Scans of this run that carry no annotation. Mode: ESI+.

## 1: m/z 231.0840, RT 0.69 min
116.001 <96>
126.091 <109>
127.100 <54>
134.977 <126>
137.105 <79>
141.002 <60>
162.979 <54>
163.034 <64>
163.969 <79>
168.104 <60>
186.080 <126>
186.117 <66>
207.004 <62>
207.143 <54>
212.203 <68>
213.138 <54>
214.152 <60>
231.082 <999>

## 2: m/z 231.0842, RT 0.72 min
97.992 <94>
117.958 <146>
126.090 <210>
136.000 <129>
148.076 <81>
152.058 <176>
159.001 <150>
163.974 <154>
180.973 <154>
181.128 <133>
186.126 <129>
187.962 <167>
189.967 <141>
196.132 <141>
197.113 <86>
208.981 <129>
223.093 <159>
231.085 <999>

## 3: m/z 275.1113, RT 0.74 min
76.970 <116>
119.051 <150>
143.072 <129>
152.986 <74>
157.108 <110>
159.028 <83>
162.985 <67>
167.033 <123>
169.136 <126>
170.961 <141>
185.110 <74>
186.932 <77>
215.086 <74>
229.998 <291>
255.219 <83>
271.180 <107>
273.171 <107>
275.110 <999>

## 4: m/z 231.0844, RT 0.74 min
97.084 <138>
105.043 <96>
109.101 <72>
116.069 <96>
126.093 <84>
129.104 <99>
140.983 <111>
147.117 <81>
149.134 <96>
167.089 <84>
184.172 <72>
213.109 <96>
213.157 <81>
215.018 <90>
221.894 <63>
231.085 <999>

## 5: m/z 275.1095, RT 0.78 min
142.080 <190>
143.088 <80>
143.999 <121>
146.045 <93>
164.037 <86>
164.982 <90>
167.994 <93>
181.164 <138>
186.073 <100>
188.968 <142>
195.079 <142>
216.942 <114>
216.994 <114>
231.078 <86>
244.092 <173>
246.987 <86>
273.125 <90>
275.111 <999>

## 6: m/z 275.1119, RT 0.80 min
99.988 <83>
117.998 <51>
147.077 <100>
150.984 <55>
155.025 <79>
194.001 <57>
197.152 <57>
218.131 <45>
219.011 <63>
221.035 <55>
223.805 <41>
229.072 <43>
229.992 <165>
234.957 <53>
253.052 <81>
256.075 <61>
273.217 <55>
275.112 <999>

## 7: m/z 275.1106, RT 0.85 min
99.014 <256>
99.043 <136>
107.096 <75>
115.079 <124>
130.977 <79>
137.094 <87>
171.135 <83>
186.940 <124>
211.142 <113>
212.129 <79>
219.094 <124>
224.985 <98>
225.037 <83>
228.064 <113>
229.995 <90>
234.052 <117>
234.948 <87>
275.110 <999>

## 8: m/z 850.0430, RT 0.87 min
175.987 <64>
182.966 <113>
183.957 <69>
228.910 <113>
243.943 <81>
298.898 <71>
385.926 <76>
405.905 <73>
415.051 <67>
563.986 <74>
655.975 <71>
675.979 <158>
693.994 <88>
695.988 <102>
808.006 <999>
808.999 <111>
810.000 <88>
850.052 <272>

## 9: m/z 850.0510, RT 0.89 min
156.989 <85>
181.956 <89>
228.910 <84>
245.935 <117>
248.927 <71>
299.940 <59>
304.924 <68>
319.932 <98>
322.007 <59>
357.954 <71>
385.849 <67>
539.500 <134>
563.964 <120>
675.990 <109>
676.942 <68>
808.001 <999>
809.002 <155>
850.039 <143>

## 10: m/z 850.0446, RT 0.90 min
227.923 <65>
234.969 <43>
237.946 <59>
258.961 <42>
313.209 <45>
320.823 <42>
359.950 <48>
419.838 <43>
471.955 <50>
543.964 <54>
554.473 <57>
675.977 <83>
676.019 <60>
694.009 <46>
761.462 <43>
808.001 <999>
809.001 <125>
850.044 <115>

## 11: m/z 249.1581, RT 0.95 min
114.087 <82>
135.087 <97>
136.075 <999>
137.074 <97>
150.980 <79>
151.026 <85>
157.989 <112>
165.054 <79>
167.998 <70>
175.016 <136>
177.163 <88>
209.021 <100>
209.157 <109>
213.101 <124>
222.013 <82>
231.086 <85>
242.943 <94>
247.107 <85>

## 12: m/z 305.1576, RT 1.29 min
107.087 <140>
173.027 <129>
193.092 <152>
195.126 <175>
207.046 <118>
220.880 <171>
234.063 <87>
245.899 <148>
246.062 <152>
263.903 <388>
265.015 <125>
281.912 <106>
288.982 <140>
291.815 <106>
301.988 <179>
303.211 <106>
303.223 <137>
305.161 <999>

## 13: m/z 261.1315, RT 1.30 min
86.097 <110>
111.042 <53>
132.100 <59>
135.965 <25>
183.130 <94>
197.107 <59>
219.935 <59>
230.069 <48>
235.042 <91>
236.997 <64>
237.055 <107>
261.130 <999>

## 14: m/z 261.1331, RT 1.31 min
84.081 <55>
114.087 <79>
120.054 <53>
123.076 <64>
132.081 <62>
132.100 <40>
143.036 <59>
178.083 <55>
193.892 <55>
216.056 <108>
236.956 <128>
237.882 <53>
239.028 <66>
244.169 <42>
256.001 <101>
258.253 <64>
261.131 <999>

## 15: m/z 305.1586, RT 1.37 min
87.043 <135>
111.119 <173>
123.116 <101>
153.015 <156>
191.094 <101>
198.026 <105>
200.090 <156>
214.856 <118>
263.858 <143>
289.225 <131>
305.155 <999>

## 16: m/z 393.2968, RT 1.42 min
125.094 <98>
129.071 <106>
148.987 <120>
149.022 <633>
153.007 <113>
167.979 <98>
168.036 <123>
194.181 <109>
208.931 <120>
215.049 <116>
276.159 <88>
279.100 <88>
325.160 <134>
327.154 <169>
328.184 <91>
329.189 <211>
347.189 <348>
393.299 <999>

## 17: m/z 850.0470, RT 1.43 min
182.972 <79>
183.949 <46>
230.930 <69>
245.937 <129>
291.941 <47>
299.924 <92>
316.855 <44>
317.935 <73>
344.848 <48>
471.954 <56>
495.963 <46>
515.965 <53>
583.972 <65>
675.979 <133>
696.992 <66>
807.924 <87>
807.999 <999>
808.998 <237>

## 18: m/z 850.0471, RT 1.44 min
149.948 <59>
175.991 <112>
245.932 <85>
299.931 <65>
315.943 <55>
318.920 <63>
319.939 <85>
326.975 <66>
450.931 <55>
512.846 <55>
543.960 <60>
544.936 <65>
635.957 <77>
675.959 <103>
676.000 <128>
808.001 <999>
808.998 <197>
850.051 <102>

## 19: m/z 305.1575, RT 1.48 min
85.943 <72>
91.055 <124>
98.061 <94>
121.000 <99>
168.994 <86>
192.062 <88>
199.166 <105>
209.049 <102>
212.985 <127>
215.014 <83>
221.899 <88>
227.881 <80>
236.968 <77>
238.991 <75>
244.984 <83>
258.141 <86>
278.992 <144>
305.158 <999>

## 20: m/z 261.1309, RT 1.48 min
86.094 <53>
108.058 <53>
118.070 <66>
126.091 <98>
132.063 <77>
142.920 <34>
164.994 <49>
170.962 <51>
181.012 <81>
186.117 <70>
198.184 <81>
203.947 <64>
219.933 <40>
230.936 <107>
231.250 <87>
254.953 <149>
259.118 <75>
261.133 <999>

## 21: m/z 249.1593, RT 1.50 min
92.057 <36>
101.059 <85>
114.956 <142>
136.073 <999>
137.075 <57>
154.087 <123>
169.080 <101>
226.047 <77>

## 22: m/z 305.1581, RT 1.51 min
98.092 <83>
114.062 <58>
114.091 <108>
123.117 <67>
140.001 <99>
192.910 <74>
194.038 <90>
226.179 <53>
264.902 <110>
268.946 <58>
281.014 <55>
283.882 <69>
285.280 <64>
292.919 <90>
298.854 <64>
303.137 <230>
303.219 <60>
305.160 <999>

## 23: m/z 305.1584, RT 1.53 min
86.060 <693>
95.081 <652>
109.102 <795>
177.018 <857>
194.085 <489>
196.884 <285>
198.952 <469>
199.148 <612>
235.022 <857>
239.138 <673>
252.109 <999>
256.948 <265>
265.055 <612>
267.138 <571>
302.833 <326>
303.111 <836>
303.138 <652>
303.204 <857>

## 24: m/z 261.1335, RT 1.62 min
113.061 <273>
116.998 <329>
132.101 <999>
164.985 <318>
228.031 <397>
236.918 <488>
254.997 <556>

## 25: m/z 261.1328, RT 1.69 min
84.080 <63>
86.095 <55>
128.072 <44>
142.968 <87>
153.122 <59>
162.974 <113>
167.001 <61>
171.063 <89>
177.168 <59>
183.084 <83>
256.075 <50>
261.131 <999>

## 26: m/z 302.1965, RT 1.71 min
81.070 <156>
88.053 <135>
88.075 <122>
102.092 <131>
123.118 <194>
126.093 <135>
129.057 <152>
131.069 <194>
144.144 <148>
172.949 <139>
183.037 <105>
219.141 <139>
231.935 <105>
258.931 <135>
259.074 <105>
259.142 <110>
300.190 <160>
302.200 <999>

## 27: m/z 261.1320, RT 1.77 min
119.048 <107>
145.969 <90>
156.101 <62>
164.990 <122>
167.001 <57>
169.922 <55>
192.021 <65>
232.963 <55>
236.884 <92>
261.134 <999>

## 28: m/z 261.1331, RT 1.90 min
84.044 <113>
86.096 <63>
132.101 <116>
142.951 <35>
143.038 <43>
146.995 <69>
150.967 <63>
166.974 <35>
176.101 <50>
186.938 <53>
199.170 <35>
251.128 <56>
259.097 <37>
261.131 <999>

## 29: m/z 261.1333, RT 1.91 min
86.097 <65>
91.056 <39>
122.070 <65>
132.103 <102>
178.083 <60>
193.082 <37>
210.924 <39>
215.926 <36>
238.974 <42>
261.130 <999>

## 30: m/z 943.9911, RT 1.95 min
175.000 <56>
339.232 <83>
346.921 <56>
348.750 <63>
360.879 <43>
368.922 <52>
456.997 <70>
544.703 <56>
567.850 <61>
568.608 <52>
594.855 <56>
612.947 <49>
642.878 <65>
649.888 <52>
771.807 <70>
838.768 <36>
842.617 <36>
943.995 <999>

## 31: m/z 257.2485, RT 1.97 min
83.048 <131>
85.101 <240>
89.058 <411>
97.064 <94>
97.096 <103>
103.073 <143>
134.994 <111>
145.050 <108>
148.021 <91>
153.116 <97>
187.022 <100>
192.894 <97>
205.007 <108>
214.918 <100>
223.048 <126>
223.934 <128>
239.146 <177>
257.252 <999>

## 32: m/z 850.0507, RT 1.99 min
107.982 <68>
141.975 <55>
175.993 <75>
229.935 <70>
243.940 <92>
245.938 <85>
248.916 <97>
320.916 <82>
337.938 <55>
339.944 <103>
397.030 <60>
451.956 <78>
518.873 <95>
675.979 <148>
807.679 <63>
808.001 <999>
809.004 <172>
810.009 <72>

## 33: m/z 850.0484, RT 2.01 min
80.947 <49>
134.992 <64>
245.941 <87>
248.922 <62>
250.914 <62>
253.952 <57>
299.925 <71>
322.945 <52>
388.982 <52>
443.916 <51>
563.965 <191>
655.976 <54>
656.988 <67>
675.979 <129>
737.509 <54>
807.997 <999>
809.012 <100>
850.057 <76>

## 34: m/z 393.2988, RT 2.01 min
83.051 <89>
108.951 <89>
149.023 <544>
155.144 <126>
168.055 <82>
192.009 <89>
193.067 <177>
247.130 <98>
277.098 <357>
307.151 <101>
321.899 <114>
330.156 <107>
345.192 <79>
347.174 <89>
348.187 <231>
372.205 <95>
391.191 <85>
393.299 <999>

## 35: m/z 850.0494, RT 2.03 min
155.978 <79>
175.989 <68>
184.965 <49>
228.910 <61>
246.929 <50>
319.933 <67>
439.998 <56>
451.943 <51>
487.069 <44>
503.988 <63>
541.977 <50>
675.982 <72>
752.875 <47>
808.001 <999>
809.000 <294>
809.064 <70>
809.998 <45>
850.057 <230>

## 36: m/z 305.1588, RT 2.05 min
95.086 <56>
155.975 <80>
159.099 <134>
173.081 <63>
205.195 <100>
221.076 <78>
244.164 <56>
246.968 <68>
256.103 <54>
260.157 <73>
263.905 <66>
265.111 <73>
269.202 <100>
284.985 <83>
285.078 <83>
303.131 <117>
303.219 <85>
305.158 <999>

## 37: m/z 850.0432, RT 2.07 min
182.970 <278>
203.954 <111>
228.909 <230>
232.927 <99>
245.934 <216>
246.914 <102>
247.933 <119>
290.933 <108>
299.927 <153>
357.949 <94>
405.190 <102>
501.003 <148>
509.174 <111>
655.976 <133>
675.984 <116>
808.005 <999>
809.000 <565>
850.055 <201>

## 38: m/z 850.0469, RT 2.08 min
164.968 <62>
166.948 <68>
180.972 <40>
235.977 <42>
245.941 <56>
259.950 <48>
348.970 <38>
429.957 <40>
620.518 <38>
655.986 <36>
675.986 <80>
676.106 <40>
695.984 <40>
807.876 <39>
807.999 <999>
808.998 <187>
832.038 <39>
850.049 <267>

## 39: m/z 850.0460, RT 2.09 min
175.993 <67>
186.072 <61>
245.933 <64>
262.134 <56>
275.912 <83>
319.938 <93>
320.930 <61>
359.953 <57>
523.956 <56>
563.966 <172>
662.987 <56>
670.066 <59>
675.978 <116>
677.028 <62>
807.998 <999>
808.963 <64>
809.009 <189>
850.051 <131>

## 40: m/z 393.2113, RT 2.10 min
76.970 <65>
144.079 <78>
149.022 <315>
188.917 <65>
216.953 <74>
220.791 <70>
223.065 <61>
226.057 <74>
229.024 <76>
304.069 <72>
327.158 <63>
327.219 <61>
329.173 <78>
335.066 <78>
347.192 <178>
359.239 <61>
391.198 <102>
393.208 <999>

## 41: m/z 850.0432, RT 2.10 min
175.990 <50>
178.969 <48>
220.964 <80>
245.935 <226>
246.920 <126>
268.931 <94>
304.927 <78>
343.762 <65>
471.935 <64>
519.129 <72>
543.961 <51>
563.976 <167>
631.481 <50>
655.982 <50>
675.971 <111>
808.006 <999>
809.004 <176>
850.053 <198>

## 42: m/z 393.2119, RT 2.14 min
174.981 <55>
177.982 <46>
209.054 <42>
227.225 <45>
246.926 <39>
254.976 <53>
266.928 <41>
271.009 <63>
277.089 <83>
278.106 <37>
283.093 <42>
285.100 <42>
297.148 <47>
311.138 <37>
329.175 <39>
347.186 <45>
391.086 <66>
393.209 <999>

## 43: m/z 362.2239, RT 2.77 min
80.055 <37>
87.043 <83>
89.060 <999>
102.067 <206>
111.074 <46>
124.082 <220>
133.086 <621>
140.048 <33>
149.023 <32>
155.100 <110>
164.110 <72>
166.086 <32>
177.112 <148>
184.132 <44>
193.051 <55>
199.127 <40>
360.169 <42>
360.261 <37>

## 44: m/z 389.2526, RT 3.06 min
82.058 <36>
89.060 <47>
111.043 <34>
123.066 <39>
123.114 <44>
133.089 <55>
149.101 <39>
155.072 <47>
159.116 <42>
171.074 <37>
282.123 <37>
327.121 <47>
368.034 <38>
387.147 <124>
387.187 <73>
387.235 <909>
387.282 <50>
389.252 <999>

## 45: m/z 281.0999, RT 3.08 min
79.053 <56>
85.868 <96>
97.097 <56>
99.043 <65>
121.025 <43>
144.115 <67>
155.062 <56>
157.087 <48>
166.081 <73>
171.129 <43>
178.996 <51>
191.110 <43>
211.036 <58>
216.123 <89>
221.085 <70>
247.160 <51>
263.099 <58>
281.102 <999>

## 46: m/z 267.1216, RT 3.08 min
85.100 <84>
91.056 <97>
97.063 <79>
97.092 <76>
109.064 <90>
119.087 <76>
122.099 <82>
125.097 <113>
147.045 <150>
178.087 <95>
179.080 <63>
207.100 <82>
229.070 <53>
231.036 <82>
232.102 <95>
235.101 <87>
250.243 <103>
267.120 <999>

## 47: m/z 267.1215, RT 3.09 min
85.103 <56>
95.085 <35>
113.058 <27>
125.095 <127>
140.997 <30>
143.059 <30>
149.133 <27>
174.995 <30>
185.113 <36>
194.109 <37>
202.109 <49>
207.103 <140>
220.094 <40>
244.010 <60>
249.185 <35>
254.065 <31>
265.222 <47>
267.120 <999>

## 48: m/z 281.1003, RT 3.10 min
79.054 <128>
83.089 <74>
97.064 <259>
119.085 <105>
123.073 <98>
123.119 <185>
132.084 <95>
133.081 <90>
137.137 <103>
139.112 <92>
147.115 <92>
163.041 <116>
167.065 <80>
183.181 <118>
199.150 <103>
221.078 <295>
279.120 <95>
281.099 <999>

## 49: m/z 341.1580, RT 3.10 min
81.070 <75>
86.094 <72>
107.049 <77>
121.102 <66>
146.095 <96>
151.022 <89>
158.154 <102>
163.099 <75>
187.041 <79>
199.137 <92>
204.131 <68>
216.096 <83>
221.109 <77>
281.144 <147>
281.981 <83>
339.137 <156>
339.176 <124>
341.158 <999>

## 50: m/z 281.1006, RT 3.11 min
79.053 <78>
87.037 <83>
107.089 <127>
117.098 <94>
119.085 <109>
121.067 <159>
150.026 <83>
151.100 <99>
161.061 <78>
184.092 <107>
221.076 <310>
222.084 <94>
222.122 <88>
261.144 <120>
272.185 <99>
279.071 <86>
279.154 <130>
281.099 <999>

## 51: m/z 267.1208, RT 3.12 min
109.103 <46>
110.919 <26>
123.080 <60>
134.104 <57>
145.103 <44>
149.095 <114>
150.023 <51>
165.052 <60>
176.147 <64>
185.119 <48>
187.029 <37>
203.126 <70>
207.098 <200>
220.088 <44>
267.121 <999>

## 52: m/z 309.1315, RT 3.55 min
145.049 <49>
191.106 <52>
193.128 <70>
194.130 <59>
197.082 <46>
200.977 <44>
223.116 <53>
233.117 <61>
237.100 <46>
247.114 <58>
248.134 <55>
249.111 <190>
249.138 <58>
250.118 <73>
267.113 <58>
289.222 <73>
307.162 <113>
309.128 <999>

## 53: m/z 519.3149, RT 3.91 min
79.054 <116>
98.097 <56>
124.082 <55>
145.023 <52>
149.029 <81>
158.064 <84>
179.984 <58>
185.136 <81>
202.172 <63>
208.922 <57>
217.107 <93>
249.046 <50>
323.185 <68>
516.201 <50>
516.779 <64>
517.309 <131>
517.339 <91>
519.313 <999>

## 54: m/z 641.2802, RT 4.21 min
89.061 <47>
117.072 <52>
119.084 <61>
129.068 <69>
133.102 <47>
145.103 <44>
157.099 <57>
199.147 <89>
257.189 <56>
343.132 <446>
344.135 <66>
345.151 <58>
399.210 <93>
579.275 <65>
581.264 <96>
621.282 <52>
639.296 <903>
641.277 <999>

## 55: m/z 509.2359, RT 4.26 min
90.062 <46>
105.070 <44>
107.084 <55>
134.072 <39>
134.109 <39>
147.084 <54>
269.157 <47>
329.163 <52>
389.212 <75>
390.190 <45>
391.154 <45>
409.155 <62>
442.302 <39>
449.223 <69>
501.094 <47>
506.322 <43>
507.253 <54>
509.238 <999>

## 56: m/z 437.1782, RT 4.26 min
98.983 <999>
117.068 <195>
145.102 <175>
192.996 <173>
248.045 <171>
277.009 <417>
278.011 <241>
295.017 <244>
355.135 <185>
389.107 <192>
391.145 <950>
407.121 <373>
409.154 <782>
412.129 <543>
414.167 <563>
415.155 <278>
430.137 <750>
431.132 <400>

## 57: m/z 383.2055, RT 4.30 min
321.158 <35>
323.188 <90>
324.193 <38>
343.131 <64>
381.133 <999>
381.186 <42>
381.273 <38>
383.202 <404>

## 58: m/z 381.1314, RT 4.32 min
88.050 <12>
125.084 <12>
130.124 <11>
157.106 <13>
160.059 <13>
162.102 <17>
171.179 <11>
185.088 <12>
185.118 <19>
189.160 <9>
195.127 <10>
199.171 <14>
234.999 <14>
297.806 <12>
323.186 <14>
377.119 <11>
379.249 <11>
381.130 <999>

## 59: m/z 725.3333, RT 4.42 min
81.069 <61>
87.043 <80>
105.071 <59>
126.093 <55>
130.080 <61>
131.084 <82>
133.084 <54>
183.116 <68>
199.129 <93>
425.231 <90>
485.246 <109>
545.268 <136>
605.294 <105>
606.299 <83>
607.292 <60>
665.314 <101>
723.306 <54>
725.339 <999>

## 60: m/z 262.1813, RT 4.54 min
115.059 <57>
117.067 <48>
124.124 <44>
130.077 <81>
144.079 <54>
146.077 <67>
173.083 <92>
184.110 <44>
186.131 <58>
197.113 <54>
201.116 <42>
203.116 <55>
204.129 <45>
229.149 <401>
230.149 <138>
244.170 <630>
245.166 <68>
262.182 <999>

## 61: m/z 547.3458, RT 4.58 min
91.053 <15>
105.071 <21>
122.071 <16>
141.118 <14>
149.028 <18>
149.059 <15>
149.099 <15>
180.090 <15>
199.170 <30>
200.174 <22>
249.220 <17>
305.187 <17>
325.242 <15>
340.913 <17>
375.200 <18>
384.779 <17>
545.367 <398>
547.345 <999>

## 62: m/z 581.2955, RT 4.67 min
89.060 <48>
93.071 <39>
119.085 <59>
131.086 <42>
145.104 <48>
161.139 <40>
173.137 <59>
185.137 <57>
201.162 <52>
261.224 <36>
285.217 <38>
341.210 <49>
401.228 <91>
402.236 <64>
521.279 <87>
522.266 <58>
579.276 <43>
581.293 <999>

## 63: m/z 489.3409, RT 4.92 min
171.137 <52>
240.989 <48>
249.220 <55>
258.998 <129>
277.007 <380>
278.012 <54>
279.002 <83>
401.170 <168>
402.173 <88>
419.180 <785>
420.183 <215>
421.172 <91>
437.188 <564>
438.195 <59>
442.195 <184>
443.199 <83>
460.210 <49>
489.341 <999>

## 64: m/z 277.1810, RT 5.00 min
77.041 <55>
117.067 <127>
130.077 <96>
131.085 <73>
143.098 <88>
147.051 <68>
150.969 <79>
157.975 <53>
161.134 <89>
165.055 <66>
177.087 <61>
179.109 <187>
198.136 <60>
219.145 <132>
221.121 <89>
235.172 <726>
236.174 <180>
277.179 <999>

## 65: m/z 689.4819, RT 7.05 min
87.044 <9>
89.059 <6>
133.087 <10>
237.077 <8>
297.280 <17>
298.285 <12>
299.286 <11>
419.230 <11>
685.943 <15>
686.441 <6>
686.531 <6>
687.403 <6>
689.482 <999>

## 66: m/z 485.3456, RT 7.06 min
133.086 <33>
144.077 <23>
146.095 <11>
155.178 <9>
173.144 <11>
177.114 <22>
197.160 <10>
199.126 <21>
217.106 <9>
299.796 <11>
331.320 <10>
333.199 <11>
352.142 <13>
481.250 <10>
481.291 <9>
482.359 <128>
483.353 <73>
485.348 <999>

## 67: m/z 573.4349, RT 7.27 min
571.382 <999>
573.434 <801>

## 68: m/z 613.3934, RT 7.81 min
81.067 <13>
83.084 <13>
275.111 <35>
283.270 <20>
284.268 <13>
303.105 <25>
311.295 <199>
312.298 <66>
329.131 <13>
331.167 <22>
371.368 <15>
483.350 <13>
541.370 <202>
542.373 <89>
543.380 <19>
610.490 <10>
611.436 <13>
613.392 <999>

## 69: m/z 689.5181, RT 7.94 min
283.264 <33>
687.465 <901>
689.518 <999>

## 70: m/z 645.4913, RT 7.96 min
553.412 <37>
643.440 <999>
645.491 <908>

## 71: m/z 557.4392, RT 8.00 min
555.388 <127>
557.439 <999>

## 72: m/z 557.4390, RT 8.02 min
555.388 <999>
557.440 <899>

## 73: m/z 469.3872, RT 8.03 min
467.265 <6>
467.332 <124>
469.387 <999>

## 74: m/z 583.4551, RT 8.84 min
95.084 <76>
107.087 <42>
111.079 <26>
119.086 <29>
124.075 <27>
125.099 <31>
125.135 <25>
133.085 <102>
221.140 <25>
235.113 <27>
242.204 <33>
283.257 <32>
311.292 <26>
349.357 <32>
564.570 <25>
581.366 <35>
581.431 <118>
583.455 <999>

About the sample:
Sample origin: Homo sapiens
Mass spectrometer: maXis
Study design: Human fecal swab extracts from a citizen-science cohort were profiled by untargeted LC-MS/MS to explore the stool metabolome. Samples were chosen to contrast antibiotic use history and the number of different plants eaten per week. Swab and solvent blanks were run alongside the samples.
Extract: 90% ethanol
Material: feces (swab extract)
Data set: AMG 500 09202016
Keywords: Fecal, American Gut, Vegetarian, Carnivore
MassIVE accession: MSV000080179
